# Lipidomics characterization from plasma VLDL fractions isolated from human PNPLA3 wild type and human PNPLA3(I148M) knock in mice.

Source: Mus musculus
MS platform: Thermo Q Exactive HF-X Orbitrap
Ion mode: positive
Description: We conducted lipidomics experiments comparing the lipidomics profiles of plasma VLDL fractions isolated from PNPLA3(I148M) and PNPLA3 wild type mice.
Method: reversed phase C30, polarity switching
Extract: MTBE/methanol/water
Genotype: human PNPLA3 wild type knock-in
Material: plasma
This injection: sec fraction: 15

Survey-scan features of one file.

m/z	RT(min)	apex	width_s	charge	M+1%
904.8340	22.06	1.4e7	7	1	65
956.8650	22.06	2.0e6	6	1	60
909.7890	22.06	1.2e6	7	1	65
928.8340	22.08	8.7e5	6	1	74
878.8183	22.10	1.2e7	6	1	63
883.7736	22.10	1.0e6	6	1	62
949.8549	22.10	7.5e5	6	1	72
910.8294	22.16	5.5e5	5	1	82
852.8026	22.18	5.0e6	5	1	59
707.6068	22.18	3.2e6	63	-	-
721.5860	22.18	1.0e6	84	-	-
918.8496	22.27	5.7e5	8	1	60
745.6564	22.30	7.0e5	157	-	-
369.3517	22.31	2.4e6	6	1	29
666.6192	22.31	1.0e6	5	1	56
892.8335	22.31	8.5e5	7	1	56
836.8082	22.34	5.1e5	6	1	48
888.8383	22.36	7.3e5	7	1	56
408.3086	22.37	1.4e6	63	-	-
310.2352	22.37	6.4e5	83	-	-
958.8811	22.38	7.4e5	6	1	71
866.8178	22.38	6.4e5	5	1	56
376.3186	22.38	5.5e5	62	-	-
862.8237	22.41	1.2e6	6	1	61
705.6390	22.41	6.0e5	61	-	-
932.8652	22.43	2.1e6	7	1	78
985.8848	22.44	7.2e5	246	1	48
906.8495	22.50	2.6e6	7	1	59
267.1064	22.53	5.9e6	391	-	-
255.1063	22.56	9.8e5	63	-	-
938.8554	22.58	5.2e5	4	1	69
880.8338	22.59	1.5e6	6	1	65
275.1235	22.62	5.0e5	60	-	-
723.6019	22.64	9.8e6	86	1	49
704.6356	22.64	2.4e6	84	-	-
708.6101	22.64	1.6e6	61	-	-
239.1271	22.71	6.2e5	14	-	-
474.3905	22.71	5.9e5	247	-	-
281.1356	22.72	5.5e5	351	-	-
229.1548	22.72	4.9e5	279	-	-
718.6472	22.74	5.9e5	88	1	63
419.3156	22.74	5.1e5	8	-	-
369.3517	22.75	1.7e8	6	1	29
675.6786	22.75	3.3e7	6	1	52
1026.9964	22.75	3.4e6	5	1	75
305.2685	22.75	2.6e6	301	1	23
674.6724	22.75	2.2e6	6	-	-
243.2110	22.75	1.7e6	6	1	27
663.4544	22.75	1.7e6	9	1	61
680.4809	22.75	1.5e6	9	1	36
350.3264	22.75	1.4e6	298	-	-
657.5936	22.75	1.3e6	55	1	47
257.2264	22.75	1.3e6	6	1	25
699.6044	22.75	1.1e6	216	-	-
702.6523	22.75	9.4e5	58	-	-
680.6349	22.75	8.8e5	8	-	-
259.2420	22.75	8.4e5	6	-	-
666.6593	22.75	7.9e5	223	-	-
746.7156	22.75	7.8e5	7	1	62
864.8389	22.75	7.2e5	8	1	69
386.3780	22.75	7.1e5	6	1	38
247.2421	22.75	7.0e5	6	-	-
203.1796	22.75	6.8e5	6	-	-
333.2997	22.75	6.5e5	20	-	-
352.3209	22.75	6.5e5	18	-	-
233.2264	22.75	6.4e5	6	-	-
273.2576	22.75	5.7e5	6	-	-
498.4004	22.75	5.5e5	220	-	-
701.6197	22.77	1.3e7	339	1	50
685.6248	22.77	7.9e6	223	1	47
422.3417	22.77	4.0e6	8	1	33
338.3416	22.77	4.0e6	14	1	24
228.1959	22.77	3.2e6	338	-	-
391.2841	22.77	1.9e6	8	1	30
984.8785	22.77	1.5e6	225	-	-
287.2732	22.77	9.1e5	5	-	-
215.1799	22.77	8.2e5	6	-	-
683.6092	22.77	7.5e5	88	-	-
213.1962	22.77	5.7e5	394	-	-
916.8695	22.77	5.6e5	9	1	63
219.2108	22.77	5.4e5	6	-	-
231.1592	22.77	5.3e5	12	-	-
336.3108	22.77	5.2e5	45	-	-
270.2427	22.77	5.0e5	41	-	-
681.6511	22.78	4.7e6	386	1	49
349.2948	22.78	1.9e6	490	-	-
303.1802	22.78	1.1e6	9	-	-
454.3742	22.78	1.0e6	535	-	-
668.6366	22.78	8.4e5	6	-	-
226.1802	22.78	8.2e5	223	-	-
244.1908	22.78	8.1e5	243	-	-
236.1870	22.78	8.0e5	13	-	-
282.2791	22.78	6.5e5	18	-	-
669.6365	22.78	6.1e5	6	-	-
322.2951	22.80	3.6e6	124	-	-
366.3215	22.80	2.9e6	476	-	-
436.3575	22.80	1.3e6	11	-	-
311.0452	22.81	9.9e5	420	-	-
394.3499	22.82	1.9e6	387	-	-
410.3478	22.82	1.9e6	555	-	-
789.6834	22.82	1.3e6	312	-	-
838.8230	22.84	5.1e5	8	1	54
890.8551	22.86	8.3e5	7	1	63
310.2352	22.96	7.7e5	148	-	-
253.0907	23.14	6.1e6	246	-	-
721.5861	23.15	1.0e6	149	-	-
892.8703	23.19	8.6e5	8	1	61
376.3187	23.27	5.5e5	149	-	-
774.6922	23.34	5.0e5	305	-	-
250.1778	23.54	9.6e5	150	-	-
205.1296	23.57	1.3e6	246	-	-
439.3826	23.62	6.4e5	355	-	-
724.6053	23.79	5.7e6	149	-	-
271.1515	23.81	2.6e6	155	-	-
760.6666	23.81	6.3e5	147	-	-
268.1098	24.02	6.4e5	220	-	-
343.1727	24.05	2.0e6	152	-	-
215.1255	24.05	8.6e5	160	-	-
408.3086	24.07	1.4e6	150	-	-
786.6849	24.24	5.6e5	148	-	-
255.1062	24.32	1.0e6	152	-	-
1005.8580	24.39	1.4e6	149	-	-
679.5757	24.46	7.5e5	148	-	-
709.6138	24.48	5.9e5	147	-	-
395.3503	24.52	6.6e5	244	-	-
254.0941	24.53	6.2e5	273	-	-
1006.8613	24.67	1.1e6	147	-	-
722.5896	24.74	5.5e5	147	-	-
285.1308	24.78	9.8e5	154	-	-
723.6019	24.80	1.2e7	149	-	-
707.6068	24.80	3.8e6	149	-	-
725.6085	24.80	1.5e6	149	1	22
705.6390	24.93	6.9e5	148	-	-
517.2567	24.94	5.4e5	147	-	-
688.6399	25.13	5.0e5	150	-	-
703.6315	25.15	6.0e6	150	1	42
708.6101	25.15	1.9e6	148	-	-
234.0973	25.16	8.1e5	740	-	-
303.1176	25.29	1.8e6	155	-	-
202.1300	25.29	1.5e6	251	-	-
275.1233	25.29	7.8e5	152	-	-
225.0959	25.31	5.7e6	153	1	7
327.2505	25.31	3.5e6	152	1	20
253.1272	25.31	9.3e5	88	-	-
253.1407	25.31	5.1e5	259	-	-
209.1019	25.32	4.9e6	8	-	-
217.1047	25.32	2.5e6	156	-	-
206.1038	25.32	1.4e6	9	-	-
215.1504	25.32	1.4e6	8	-	-
355.2817	25.32	1.1e6	151	-	-
399.3083	25.32	1.0e6	7	-	-
279.2543	25.32	9.6e5	168	-	-
213.0871	25.32	8.1e5	6	-	-
293.2334	25.32	6.6e5	334	-	-
261.1310	25.32	6.2e5	20	-	-
277.2386	25.32	5.6e5	22	-	-
443.3346	25.32	5.4e5	10	-	-
239.1115	25.34	2.0e7	8	1	10
203.1140	25.34	6.7e6	9	1	9
201.1347	25.34	6.5e6	7	1	10
253.1659	25.34	4.3e6	7	1	13
213.1347	25.34	2.4e6	7	-	-
273.1669	25.34	2.3e6	7	-	-
371.2769	25.34	1.6e6	10	1	19
208.1195	25.34	1.6e6	10	-	-
229.1296	25.34	1.5e6	11	-	-
281.1972	25.34	1.3e6	10	-	-
267.2180	25.34	1.1e6	20	-	-
251.1115	25.34	8.3e5	152	-	-
255.1816	25.34	8.1e5	28	-	-
226.1913	25.34	6.9e5	9	-	-
415.3035	25.34	6.6e5	8	-	-
243.1116	25.34	6.5e5	33	-	-
241.0958	25.34	6.5e5	15	-	-
231.1451	25.34	6.2e5	12	-	-
279.1817	25.34	5.7e5	12	-	-
255.0751	25.34	5.6e5	12	-	-
229.1660	25.34	5.5e5	23	-	-
269.1972	25.34	5.4e5	21	-	-
283.1765	25.34	5.3e5	13	-	-
221.1012	25.34	5.0e5	9	-	-
258.1561	25.34	5.0e5	7	-	-
235.1188	25.34	5.0e5	7	-	-
217.1297	25.35	1.7e7	7	1	8
239.1502	25.35	4.9e6	7	1	12
331.1724	25.35	2.4e6	7	-	-
227.1503	25.35	1.8e6	10	-	-
253.2023	25.35	1.6e6	12	1	17
255.0854	25.35	1.4e6	8	-	-
267.1816	25.35	1.3e6	9	-	-
241.1660	25.35	1.2e6	19	-	-
285.1670	25.35	1.2e6	10	-	-
279.2179	25.35	1.0e6	11	-	-
323.1453	25.35	9.4e5	8	-	-
301.1616	25.35	8.6e5	7	-	-
269.1720	25.35	8.5e5	28	-	-
265.1660	25.35	8.5e5	9	-	-
265.2024	25.35	8.4e5	11	-	-
249.1710	25.35	8.2e5	8	-	-
269.1607	25.35	7.9e5	9	-	-
313.1617	25.35	7.5e5	6	-	-
289.1615	25.35	6.6e5	8	-	-
311.1441	25.35	6.5e5	8	-	-
237.0959	25.35	6.3e5	158	-	-
295.2493	25.35	6.2e5	6	-	-
243.1816	25.35	5.7e5	23	-	-
287.1824	25.35	5.6e5	7	-	-
317.1567	25.35	5.5e5	9	-	-
270.1561	25.35	5.2e5	7	-	-
260.1353	25.35	5.1e5	8	-	-
282.1561	25.35	5.0e5	7	-	-
225.1348	25.37	9.8e6	5	1	11
205.1449	25.37	3.4e6	6	1	10
226.9515	25.37	3.3e6	5	-	-
209.1399	25.37	3.0e6	9	1	11
207.1606	25.37	2.8e6	7	1	16
315.1775	25.37	2.6e6	7	1	12
251.1866	25.37	2.3e6	8	1	12
223.1187	25.37	2.0e6	8	-	-
353.1545	25.37	1.7e6	7	-	-
237.1347	25.37	1.3e6	7	-	-
337.1604	25.37	1.2e6	8	-	-
309.2032	25.37	1.1e6	10	-	-
255.1564	25.37	1.1e6	32	-	-
215.1141	25.37	1.1e6	8	-	-
294.9390	25.37	9.8e5	6	-	-
297.1670	25.37	9.6e5	7	-	-
268.1403	25.37	9.5e5	7	-	-
329.1932	25.37	9.3e5	7	-	-
313.1981	25.37	9.2e5	10	-	-
365.2046	25.37	7.6e5	6	-	-
335.2188	25.37	7.4e5	11	-	-
263.1868	25.37	7.2e5	10	-	-
283.2128	25.37	6.9e5	12	-	-
226.1301	25.37	6.8e5	7	-	-
295.2241	25.37	6.8e5	16	-	-
362.9262	25.37	6.0e5	4	-	-
367.2089	25.37	6.0e5	7	-	-
355.2089	25.37	5.4e5	6	-	-
365.1927	25.37	5.0e5	9	-	-
211.1554	25.38	4.0e7	6	1	11
211.1193	25.38	7.9e6	6	1	9
237.1711	25.38	6.9e6	7	1	11
223.1555	25.38	4.4e6	11	1	13
341.1932	25.38	4.0e6	5	1	12
339.1776	25.38	3.0e6	7	1	10
251.1503	25.38	2.6e6	7	1	12
325.1617	25.38	2.6e6	6	1	14
353.1932	25.38	2.5e6	6	-	-
311.1825	25.38	2.1e6	6	-	-
327.1775	25.38	1.8e6	6	-	-
345.1883	25.38	1.6e6	7	-	-
281.1721	25.38	1.5e6	8	-	-
339.2139	25.38	1.5e6	8	-	-
325.1982	25.38	1.4e6	9	-	-
323.1826	25.38	1.3e6	8	-	-
254.1613	25.38	1.3e6	8	-	-
367.1704	25.38	1.1e6	6	-	-
353.2295	25.38	8.5e5	12	-	-
205.1701	25.38	7.9e5	8	-	-
351.1770	25.38	7.6e5	7	-	-
363.2253	25.38	7.3e5	6	-	-
349.2345	25.38	6.3e5	11	-	-
257.1608	25.38	6.3e5	12	-	-
429.2209	25.38	6.2e5	5	-	-
309.1669	25.38	6.0e5	10	-	-
413.2261	25.38	5.4e5	7	-	-
252.1818	25.38	5.3e5	17	-	-
268.1768	25.38	5.2e5	16	-	-
279.1927	25.38	5.1e5	26	-	-
223.1918	25.39	5.1e6	6	1	14
221.1399	25.39	3.3e6	7	1	14
252.1444	25.39	3.3e6	6	1	9
207.1243	25.39	2.3e6	6	1	11
299.1825	25.39	2.1e6	11	-	-
235.1554	25.39	2.1e6	6	1	17
240.1456	25.39	1.5e6	8	-	-
337.2346	25.39	1.4e6	8	-	-
365.2410	25.39	1.4e6	7	-	-
337.1982	25.39	1.3e6	6	1	17
345.2762	25.39	1.1e6	7	-	-
293.1720	25.39	9.8e5	11	-	-
321.2033	25.39	9.8e5	10	-	-
249.1548	25.39	8.2e5	8	-	-
283.1875	25.39	7.2e5	26	-	-
427.2416	25.39	6.8e5	7	-	-
212.1517	25.39	6.7e5	9	-	-
425.2256	25.39	6.1e5	7	-	-
293.2084	25.39	5.7e5	21	-	-
453.2201	25.39	5.5e5	5	-	-
455.2358	25.39	5.4e5	8	-	-
368.2037	25.39	5.3e5	6	-	-
209.1763	25.41	5.0e7	6	1	12
323.2190	25.41	1.8e6	10	1	18
238.1664	25.41	1.6e6	6	-	-
230.1239	25.41	1.5e6	10	-	-
331.2604	25.41	1.4e6	6	1	18
265.2136	25.41	1.0e6	9	-	-
295.1877	25.41	1.0e6	29	-	-
362.1509	25.41	8.3e5	25	1	24
210.1734	25.41	7.3e5	6	-	-
307.1876	25.41	7.3e5	9	-	-
265.1772	25.41	6.9e5	11	-	-
379.2204	25.41	5.1e5	9	-	-
253.1771	25.42	1.1e6	8	-	-
224.1508	25.42	9.9e5	11	-	-
246.1015	25.42	9.5e5	9	-	-
213.1710	25.42	7.9e5	17	-	-
269.2335	25.42	5.1e5	11	-	-
211.0928	25.44	6.1e5	13	-	-
319.2240	25.44	5.3e5	18	-	-
235.1918	25.44	5.3e5	19	-	-
243.1565	25.45	2.0e6	8	-	-
225.1461	25.45	9.2e5	13	-	-
215.1617	25.45	8.6e5	13	-	-
398.3029	25.45	5.0e5	11	-	-
281.2335	25.47	5.6e5	16	-	-
255.2179	25.48	3.0e6	11	1	13
235.1303	25.48	2.3e6	13	1	10
267.1928	25.48	1.5e6	19	1	14
333.2396	25.48	1.3e6	14	1	16
239.1867	25.50	1.2e7	13	1	12
221.1762	25.50	8.4e5	23	-	-
297.2033	25.51	1.5e6	18	-	-
241.2023	25.53	4.5e6	14	1	13
271.1877	25.53	8.3e5	28	-	-
335.2553	25.55	7.2e5	19	1	19
265.2387	25.56	1.0e6	19	1	15
203.1505	25.56	1.0e6	26	-	-
261.0659	25.56	8.2e5	4	-	-
249.1460	25.56	6.4e5	19	-	-
225.1711	25.57	6.9e7	14	1	12
226.1680	25.57	1.0e6	15	-	-
257.1721	25.59	1.1e6	17	1	11
251.2231	25.59	9.0e5	25	-	-
245.1721	25.60	2.7e6	17	1	11
227.1866	25.60	1.5e6	29	1	13
227.1614	25.66	1.1e6	26	1	11
227.0703	25.70	2.0e6	29	-	-
211.1167	25.74	6.4e6	18	-	-
245.0544	25.75	6.0e5	30	-	-
208.0396	25.80	1.4e6	35	1	9
223.0701	26.01	7.6e5	43	1	6
226.0123	26.81	2.7e6	4	-	-
242.0350	26.81	1.5e6	4	-	-
228.0077	26.81	1.2e6	4	-	-
701.6199	26.81	9.3e5	4	1	40
261.0659	26.81	7.7e5	4	-	-
482.4056	26.81	7.6e5	4	1	29
224.0119	26.81	7.3e5	4	-	-
438.3794	26.81	5.9e5	4	1	14
526.4324	26.81	5.7e5	4	-	-
352.3212	26.81	5.6e5	4	-	-
242.0349	27.71	8.4e5	4	-	-
